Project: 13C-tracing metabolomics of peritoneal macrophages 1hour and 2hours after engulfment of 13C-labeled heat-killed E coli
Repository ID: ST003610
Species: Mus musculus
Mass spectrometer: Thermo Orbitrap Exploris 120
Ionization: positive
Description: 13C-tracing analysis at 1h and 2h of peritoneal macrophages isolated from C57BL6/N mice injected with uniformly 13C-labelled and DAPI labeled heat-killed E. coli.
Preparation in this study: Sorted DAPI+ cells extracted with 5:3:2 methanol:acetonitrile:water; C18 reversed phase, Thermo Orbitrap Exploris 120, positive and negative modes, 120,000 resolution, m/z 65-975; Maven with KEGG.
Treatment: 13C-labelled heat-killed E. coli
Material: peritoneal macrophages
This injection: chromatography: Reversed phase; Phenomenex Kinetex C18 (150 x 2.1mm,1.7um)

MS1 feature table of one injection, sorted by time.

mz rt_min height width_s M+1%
430.259 2.27 6.9e4 1 -
319.224 2.27 6.5e4 5 -
400.266 2.27 5.2e4 4 -
407.346 2.27 1.6e5 21 -
197.154 2.27 1.1e5 2 -
833.651 2.27 9.8e4 40 -
311.164 2.27 8.7e4 2 -
445.120 2.27 8.3e4 5 -
467.102 2.27 7.1e4 6 -
127.123 2.27 4.7e4 2 -
834.527 2.27 4.0e4 3 -
623.320 2.27 3.8e4 4 -
77.842 2.27 3.7e4 2 -
209.154 2.28 1.2e5 2 -
342.337 2.28 5.9e4 5 -
181.988 2.28 5.2e4 7 -
84.056 2.28 4.8e4 2 -
722.555 2.28 6.5e5 6 46
747.513 2.28 2.2e5 18 -
389.727 2.28 9.7e4 10 60
454.389 2.28 6.6e4 2 -
682.561 2.28 6.1e4 4 -
776.639 2.28 5.6e4 21 -
596.422 2.28 5.5e4 4 -
211.169 2.28 3.6e4 3 -
430.389 2.29 3.7e5 3 -
625.335 2.29 1.5e5 6 42
321.264 2.29 9.8e4 1 -
382.316 2.29 7.6e4 2 -
200.201 2.29 6.9e4 1 -
727.540 2.29 6.3e4 10 -
387.272 2.29 5.8e4 2 -
415.261 2.29 4.4e4 2 -
136.022 2.29 3.9e4 4 -
243.136 2.29 1.8e5 2 -
780.589 2.29 1.7e5 31 51
343.246 2.29 1.6e5 2 -
299.219 2.29 1.4e5 2 -
338.290 2.29 1.3e5 2 -
277.237 2.29 7.5e4 1 -
824.539 2.29 4.4e4 2 -
731.492 2.29 4.2e4 1 -
97.515 2.29 4.1e4 6 -
267.172 2.29 3.3e5 2 12
289.154 2.29 7.1e4 2 -
312.230 2.29 7.1e4 1 -
510.392 2.29 6.8e4 15 -
769.496 2.29 5.6e4 16 -
88.509 2.29 3.8e4 2 -
571.429 2.30 1.2e5 4 65
431.393 2.30 8.3e4 3 -
570.356 2.30 6.1e4 3 -
708.512 2.30 6.0e5 17 47
235.169 2.30 3.4e5 1 -
816.589 2.30 1.6e5 28 -
70.065 2.30 1.2e5 2 -
573.907 2.30 7.4e4 3 61
241.177 2.30 7.2e4 2 -
620.380 2.30 6.9e4 5 -
170.092 2.30 6.9e4 10 -
839.635 2.30 5.3e4 17 -
777.562 2.30 4.1e4 6 -
530.324 2.31 1.5e5 3 33
800.557 2.31 1.2e5 22 -
768.492 2.31 9.2e4 18 -
249.185 2.31 7.6e4 1 -
219.196 2.31 6.1e4 2 -
204.138 2.31 9.9e4 1 -
101.035 2.32 4.7e5 6 -
74.060 2.32 2.6e5 8 -
88.076 2.32 1.7e5 72 -
130.134 2.32 9.8e4 5 -
835.667 2.32 7.5e4 31 55
117.066 2.32 7.4e4 9 -
169.108 2.32 7.3e4 13 -
108.056 2.32 5.3e4 3 -
176.106 2.32 4.3e4 4 -
156.077 2.32 3.6e4 2 -
112.520 2.32 1.4e5 10 -
360.363 2.32 1.3e5 4 36
763.604 2.32 7.1e4 16 -
801.561 2.32 6.7e4 22 -
335.219 2.32 4.1e4 2 -
162.104 2.33 2.1e5 2 -
365.136 2.33 2.0e5 2 28
549.416 2.33 1.0e5 3 87
552.395 2.33 5.8e4 3 -
821.625 2.33 5.0e4 4 -
368.425 2.33 4.6e4 2 -
203.086 2.33 3.7e4 5 -
209.154 2.33 1.4e5 2 -
403.743 2.34 7.2e4 10 -
860.616 2.34 4.9e4 22 -
730.575 2.34 4.8e4 12 -
810.527 2.34 4.8e4 36 -
425.356 2.34 3.8e4 5 -
311.219 2.34 1.9e5 2 -
334.295 2.34 1.3e5 1 -
454.293 2.34 1.2e5 3 -
289.237 2.34 1.0e5 2 -
145.122 2.34 7.0e4 2 -
741.526 2.34 4.1e4 9 -
421.233 2.34 7.9e5 2 19
444.309 2.34 3.0e5 2 -
100.087 2.34 4.6e4 3 -
218.140 2.34 4.6e4 7 -
111.092 2.35 8.5e5 1 -
101.071 2.35 8.4e5 1 -
112.087 2.35 7.3e5 1 -
153.114 2.35 6.5e5 4 -
122.071 2.35 4.6e5 1 -
99.092 2.35 3.8e5 1 -
138.103 2.35 3.3e5 1 -
123.079 2.35 3.0e5 5 -
152.118 2.35 2.1e5 4 -
109.076 2.35 1.9e5 1 -
125.107 2.35 1.7e5 1 -
101.108 2.35 1.7e5 1 -
150.103 2.35 1.7e5 4 -
221.154 2.35 1.6e5 2 -
98.072 2.35 1.5e5 4 -
129.066 2.35 1.5e5 1 -
142.098 2.35 1.5e5 2 -
142.134 2.35 1.3e5 1 -
131.082 2.35 1.1e5 1 -
125.071 2.35 1.1e5 2 -
616.463 2.35 1.0e5 2 -
137.082 2.35 1.0e5 1 -
551.894 2.35 8.1e4 4 -
710.519 2.35 7.8e4 17 -
130.098 2.35 6.1e4 7 -
129.102 2.35 5.8e4 7 -
140.082 2.35 6.0e5 1 -
113.107 2.35 3.3e5 1 -
136.087 2.35 3.0e5 1 -
140.118 2.35 2.7e5 1 -
114.103 2.35 2.6e5 1 -
95.061 2.35 2.1e5 1 -
154.134 2.35 1.6e5 4 -
103.087 2.35 1.5e5 1 -
115.087 2.35 1.4e5 1 -
572.437 2.35 1.4e5 2 -
107.061 2.35 1.2e5 2 -
139.098 2.35 9.7e4 6 -
127.087 2.35 9.5e4 2 -
96.056 2.35 7.9e4 2 -
144.113 2.35 6.8e4 6 -
86.060 2.35 6.6e4 8 -
115.123 2.35 6.4e4 4 -
171.160 2.35 6.0e4 7 -
168.149 2.35 5.3e4 6 -
818.568 2.35 4.3e4 12 -
219.135 2.35 4.2e4 6 -
802.572 2.35 4.0e4 14 -
792.554 2.35 3.7e4 3 -
748.517 2.36 4.6e4 13 -
751.547 2.36 5.5e5 18 -
528.411 2.36 2.0e5 2 29
527.403 2.36 9.0e4 3 65
529.881 2.36 7.8e4 3 44
559.518 2.36 6.6e4 10 -
783.070 2.36 4.3e4 2 -
484.385 2.37 3.0e5 2 28
489.340 2.37 9.2e4 2 -
533.366 2.37 6.3e4 2 -
382.333 2.37 3.9e4 8 -
284.331 2.37 1.7e5 10 -
279.159 2.38 4.6e5 2 20
440.358 2.38 3.5e5 2 23
149.023 2.38 2.1e5 2 -
445.314 2.38 1.9e5 2 -
110.522 2.38 1.6e5 1 -
857.588 2.38 5.6e4 28 -
83.394 2.38 5.0e4 17 -
192.138 2.38 4.0e4 8 -
396.332 2.38 3.4e5 1 21
401.287 2.38 3.2e5 2 23
131.082 2.38 1.5e5 3 -
142.134 2.38 1.1e5 5 -
206.167 2.38 9.4e4 2 -
127.106 2.38 8.0e4 2 -
424.363 2.38 6.7e4 1 -
128.082 2.38 6.2e4 4 -
123.092 2.38 6.0e4 7 -
235.166 2.38 5.8e4 4 -
156.077 2.38 5.3e4 5 -
205.086 2.38 5.2e4 2 -
182.140 2.38 5.2e4 8 -
156.113 2.38 5.1e4 12 -
100.087 2.38 4.8e4 4 -
301.075 2.38 4.8e4 19 -
130.098 2.38 4.4e4 8 -
231.135 2.38 4.0e4 3 -
701.532 2.38 3.9e4 2 -
790.623 2.38 3.7e4 4 -
357.261 2.38 3.9e5 2 20
352.306 2.38 3.2e5 2 20
335.279 2.38 1.6e5 2 -
380.337 2.38 8.7e4 2 -
558.319 2.38 4.1e4 1 -
537.536 2.38 3.9e4 6 -
313.235 2.39 5.6e5 2 17
291.253 2.39 2.5e5 2 -
308.280 2.39 2.3e5 2 -
336.311 2.39 1.6e5 2 -
101.108 2.39 1.3e5 2 -
269.209 2.39 6.5e4 2 -
507.868 2.39 4.7e4 3 -
97.076 2.39 7.4e5 2 -
110.522 2.39 1.5e5 1 -
773.529 2.39 1.3e5 19 -
119.082 2.39 7.8e4 2 -
480.309 2.39 7.7e4 4 -
156.150 2.39 6.5e4 4 -
554.393 2.39 5.5e4 7 -
134.071 2.39 4.8e4 6 -
339.208 2.39 4.7e4 1 -
189.113 2.39 4.7e4 5 -
576.466 2.39 4.6e4 6 -
97.515 2.39 4.0e4 3 -
164.101 2.39 4.0e4 1 -
407.249 2.40 3.8e4 3 -
505.390 2.40 7.1e4 3 66
133.530 2.40 4.7e4 5 -
772.526 2.41 2.4e5 20 -
508.369 2.41 3.7e4 2 -
140.082 2.42 4.5e5 4 -
123.079 2.42 3.0e5 6 -
508.304 2.42 8.0e4 2 -
794.507 2.42 6.2e4 16 -
126.066 2.42 4.4e4 10 -
108.068 2.42 4.3e4 9 -
110.522 2.42 1.1e5 2 -
788.558 2.43 9.9e4 20 -
362.926 2.43 5.0e4 14 -
836.670 2.43 4.0e4 6 -
179.093 2.43 2.0e5 5 -
121.064 2.43 6.7e4 6 -
96.056 2.43 6.3e4 8 -
135.079 2.43 6.1e4 10 -
100.059 2.43 4.8e4 5 -
154.117 2.43 3.8e4 5 -
722.507 2.43 6.1e4 3 -
400.764 2.43 4.8e4 11 -
768.045 2.43 4.5e4 7 -
177.077 2.43 4.5e4 3 -
754.060 2.43 4.4e4 9 -
844.620 2.43 4.0e4 15 -
485.854 2.44 4.1e4 2 -
95.061 2.44 2.1e5 6 -
678.480 2.44 6.4e4 2 -
86.097 2.44 4.9e4 21 -
774.569 2.44 4.6e4 2 -
123.092 2.44 4.1e4 2 -
133.033 2.44 3.7e4 3 -
438.298 2.45 4.9e5 4 -
179.129 2.45 2.5e5 1 -
181.145 2.45 2.4e5 2 -
180.124 2.45 1.7e5 3 -
208.156 2.45 1.7e5 2 -
206.140 2.45 1.5e5 1 -
110.522 2.45 1.3e5 3 -
154.097 2.45 1.0e5 1 -
200.093 2.45 1.0e5 1 -
210.171 2.45 9.6e4 3 -
634.453 2.45 9.0e4 2 37
188.093 2.45 7.9e4 10 -
235.166 2.45 6.6e4 3 -
84.063 2.45 5.8e4 2 -
221.151 2.45 5.4e4 3 -
218.140 2.45 5.2e4 6 -
168.113 2.45 5.0e4 5 -
452.519 2.45 4.2e4 8 -
205.145 2.45 4.0e4 2 -
112.520 2.45 1.2e5 1 -
460.280 2.45 8.7e4 4 -
757.054 2.45 5.8e4 19 -
630.479 2.45 4.8e4 1 -
727.540 2.45 4.0e4 2 -
590.427 2.46 1.3e5 2 -
795.513 2.46 4.4e4 17 -
518.322 2.46 4.3e4 4 -
120.026 2.46 4.1e4 8 -
546.400 2.46 1.3e5 2 40
586.453 2.46 6.5e4 1 -
753.054 2.46 5.2e4 15 -
111.018 2.46 4.6e4 10 -
778.537 2.46 4.4e4 9 -
551.356 2.47 5.6e4 2 -
496.340 2.47 1.4e5 5 30
848.539 2.47 1.3e5 21 -
112.520 2.47 1.2e5 2 -
439.301 2.47 1.1e5 4 -
856.584 2.47 8.4e4 25 -
507.329 2.47 8.0e4 3 -
542.427 2.47 6.9e4 1 -
463.303 2.47 1.0e5 2 -
502.374 2.47 9.8e4 3 -
498.400 2.47 7.9e4 2 -
414.322 2.47 4.6e4 2 -
530.348 2.48 1.4e5 2 -
458.348 2.48 8.9e4 2 -
419.277 2.48 7.9e4 2 -
485.290 2.48 6.9e4 1 -
797.529 2.48 5.3e4 28 -
821.625 2.48 4.7e4 25 -
647.460 2.48 3.7e4 4 -
115.050 2.48 1.9e5 1 -
190.135 2.48 1.4e5 2 -
507.272 2.48 1.2e5 2 -
502.317 2.48 7.8e4 2 -
100.063 2.48 6.6e4 3 -
454.374 2.48 5.5e4 1 -
406.840 2.48 4.4e4 3 -
280.097 2.49 3.7e4 6 -
834.526 2.49 3.6e4 5 -
112.520 2.49 1.4e5 3 -
322.295 2.50 6.5e4 2 -
371.277 2.50 6.3e4 1 -
72.044 2.50 4.0e4 4 -
509.847 2.50 3.7e4 2 -
111.092 2.50 8.2e5 1 -
112.087 2.50 7.1e5 1 -
101.071 2.50 7.1e5 1 -
122.071 2.50 3.6e5 3 -
99.092 2.50 3.3e5 1 -
140.118 2.50 3.1e5 1 -
136.087 2.50 3.0e5 1 -
327.251 2.50 2.0e5 2 14
179.093 2.50 1.9e5 7 -
125.090 2.50 1.6e5 2 -
142.098 2.50 1.3e5 2 -
107.061 2.50 1.2e5 2 -
110.522 2.50 1.1e5 3 -
220.156 2.50 1.0e5 3 -
134.071 2.50 7.8e4 1 -
84.064 2.50 7.5e4 3 -
115.123 2.50 6.9e4 7 -
123.092 2.50 6.8e4 2 -
171.160 2.50 6.7e4 9 -
337.144 2.50 6.6e4 2 -
350.327 2.50 6.2e4 1 -
144.113 2.50 5.3e4 2 -
164.101 2.50 4.9e4 6 -
156.113 2.50 4.3e4 6 -
359.126 2.50 4.3e4 1 -
486.296 2.50 4.3e4 4 -
529.382 2.50 4.0e4 2 -
464.314 2.51 2.2e5 4 24
463.131 2.51 8.9e4 1 -
485.113 2.51 8.5e4 1 -
305.269 2.51 6.6e4 2 -
480.157 2.51 4.9e4 1 -
507.369 2.51 4.5e4 1 -
167.118 2.51 4.2e4 11 -
228.232 2.51 4.1e4 2 -
766.575 2.51 5.0e5 35 -
820.622 2.51 7.4e4 49 -
383.101 2.51 6.0e4 3 -
790.623 2.51 4.3e4 9 -
646.456 2.51 4.2e4 4 -
406.840 2.51 3.9e4 4 -
283.224 2.52 1.1e5 2 -
602.430 2.52 5.4e4 3 -
624.443 2.52 4.6e4 3 -
485.356 2.52 4.1e4 2 -
786.063 2.52 3.7e4 4 -
580.416 2.52 8.7e4 3 -
463.343 2.52 4.8e4 2 -
465.821 2.52 4.2e4 2 -
133.033 2.52 3.9e4 5 -
84.064 2.52 6.6e4 1 -
441.330 2.53 4.9e4 1 -
182.140 2.53 3.8e4 1 -
558.403 2.53 8.9e4 4 48
580.918 2.53 6.5e4 4 -
582.894 2.53 6.0e4 4 52
767.578 2.54 2.5e5 31 -
378.321 2.54 1.5e5 2 -
789.561 2.54 6.9e4 16 -
819.574 2.54 4.2e4 2 -
916.527 2.54 3.8e4 8 -
560.881 2.54 6.3e4 7 64
84.063 2.54 4.5e4 2 -
495.343 2.54 3.9e4 5 -
75.100 2.54 3.7e4 5 -
309.326 2.55 5.4e4 9 -
759.069 2.55 4.4e4 8 -
536.390 2.55 9.2e4 5 57
294.939 2.55 7.6e4 22 -
538.868 2.55 7.3e4 4 64
70.048 2.55 4.5e4 9 -
769.054 2.56 9.4e4 18 -
516.854 2.56 8.8e4 4 49
514.377 2.56 8.5e4 5 67
522.356 2.56 6.1e4 5 -
602.429 2.56 4.8e4 1 -
740.557 2.56 4.6e4 2 -
729.563 2.56 4.3e4 2 -
216.124 2.56 3.7e4 3 -
